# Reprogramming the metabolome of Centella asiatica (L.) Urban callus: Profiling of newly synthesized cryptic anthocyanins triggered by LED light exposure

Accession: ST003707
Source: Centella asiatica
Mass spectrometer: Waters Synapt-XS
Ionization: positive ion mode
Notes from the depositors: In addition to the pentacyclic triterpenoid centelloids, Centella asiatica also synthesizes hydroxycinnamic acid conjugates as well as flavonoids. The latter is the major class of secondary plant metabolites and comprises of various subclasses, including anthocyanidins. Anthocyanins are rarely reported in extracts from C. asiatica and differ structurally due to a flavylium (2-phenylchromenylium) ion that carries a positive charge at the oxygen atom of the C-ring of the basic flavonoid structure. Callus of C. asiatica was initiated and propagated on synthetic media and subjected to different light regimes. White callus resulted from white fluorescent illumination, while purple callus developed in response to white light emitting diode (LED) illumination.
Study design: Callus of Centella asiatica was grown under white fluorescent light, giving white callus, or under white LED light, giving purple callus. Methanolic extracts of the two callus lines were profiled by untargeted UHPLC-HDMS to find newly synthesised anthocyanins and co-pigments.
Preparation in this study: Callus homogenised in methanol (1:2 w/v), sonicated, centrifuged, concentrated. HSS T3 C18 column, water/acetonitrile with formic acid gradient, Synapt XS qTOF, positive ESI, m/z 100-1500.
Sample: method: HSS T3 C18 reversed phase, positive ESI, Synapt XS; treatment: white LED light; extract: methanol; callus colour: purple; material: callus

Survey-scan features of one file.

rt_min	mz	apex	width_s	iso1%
15.24	355.319	2.2e2	5	-
15.24	343.202	4.3e2	3	-
15.24	804.550	2.7e2	3	63
15.25	498.416	2.4e2	10	-
15.25	721.459	4.4e2	3	35
15.25	677.430	3.8e2	2	36
15.25	716.494	3.8e2	4	-
15.25	190.069	2.4e2	3	-
15.25	199.198	2.3e2	3	-
15.25	501.301	2.0e2	3	-
15.25	810.538	1.9e2	2	-
15.26	677.416	2.9e2	2	50
15.26	710.526	2.8e2	2	-
15.26	672.470	3.0e2	5	43
15.26	677.449	2.0e2	1	57
15.26	302.169	5.3e2	3	-
15.26	633.395	3.3e2	2	35
15.27	704.594	3.1e2	8	40
15.27	628.448	2.9e2	2	-
15.27	577.573	2.2e2	7	-
15.27	731.524	2.3e2	4	-
15.27	628.439	2.4e2	2	-
15.27	545.331	1.9e2	2	43
15.28	280.121	3.3e2	9	-
15.28	589.364	2.6e2	3	45
15.28	498.406	1.9e2	6	-
15.29	207.145	2.8e2	5	-
15.29	283.291	2.4e2	3	-
15.30	360.285	2.0e2	2	-
15.30	319.248	2.7e2	5	-
15.30	301.170	4.7e2	2	-
15.31	297.270	4.2e2	7	-
15.31	201.212	2.9e2	2	-
15.31	217.126	2.8e2	8	-
15.31	279.253	1.8e2	7	-
15.32	207.141	2.1e2	2	-
15.32	687.567	2.3e2	7	-
15.32	389.222	2.2e2	3	-
15.33	242.303	3.6e2	3	-
15.33	704.581	2.6e2	12	-
15.34	283.287	3.0e2	10	-
15.34	189.131	2.2e2	8	-
15.34	171.114	1.9e2	6	-
15.35	228.252	3.3e2	3	-
15.35	267.290	2.3e2	4	-
15.35	710.531	2.2e2	2	-
15.35	576.559	5.6e2	23	-
15.35	301.164	1.8e2	2	-
15.36	179.082	2.2e2	2	-
15.36	158.112	2.1e2	6	-
15.36	731.537	2.1e2	3	-
15.36	230.160	3.7e2	5	-
15.37	731.521	2.1e2	3	-
15.37	217.124	3.2e2	5	-
15.37	360.278	2.9e2	4	-
15.37	319.255	2.5e2	7	-
15.38	199.198	2.7e2	7	-
15.38	209.123	2.1e2	3	-
15.39	207.152	1.9e2	2	-
15.39	231.144	1.8e2	4	-
15.40	242.308	4.0e2	4	-
15.40	704.589	2.2e2	4	-
15.41	280.187	2.8e2	4	-
15.41	355.316	2.2e2	5	-
15.41	360.273	2.1e2	2	-
15.41	342.132	5.3e2	32	-
15.42	557.368	4.4e2	3	-
15.43	206.160	2.5e2	2	-
15.43	687.555	2.2e2	5	-
15.43	280.183	2.0e2	2	-
15.43	577.572	2.0e2	4	-
15.45	360.278	3.4e2	3	-
15.45	280.123	3.5e2	3	-
15.45	301.102	2.9e2	1	-
15.47	229.162	5.7e2	49	-
15.47	301.100	3.5e2	11	-
15.47	297.269	1.9e2	2	-
15.48	710.547	3.1e2	9	-
15.48	199.199	2.8e2	12	-
15.48	299.287	2.0e2	2	-
15.48	319.248	2.0e2	2	-
15.48	687.564	1.8e2	4	-
15.48	577.565	2.6e2	4	-
15.48	710.524	2.2e2	2	57
15.48	360.274	2.9e2	2	-
15.50	281.271	2.0e2	6	-
15.50	371.312	2.8e2	3	-
15.50	280.123	2.7e2	3	-
15.50	731.522	2.2e2	7	-
15.51	207.144	3.2e2	15	-
15.51	355.320	2.6e2	5	-
15.51	709.554	5.0e2	2	-
15.52	731.507	1.9e2	7	-
15.52	228.255	3.4e2	1	-
15.52	281.275	1.8e2	3	-
15.52	337.298	1.8e2	4	-
15.53	228.252	3.5e2	3	-
15.53	704.587	2.6e2	5	-
15.53	267.292	2.8e2	6	-
15.54	498.390	2.6e2	3	-
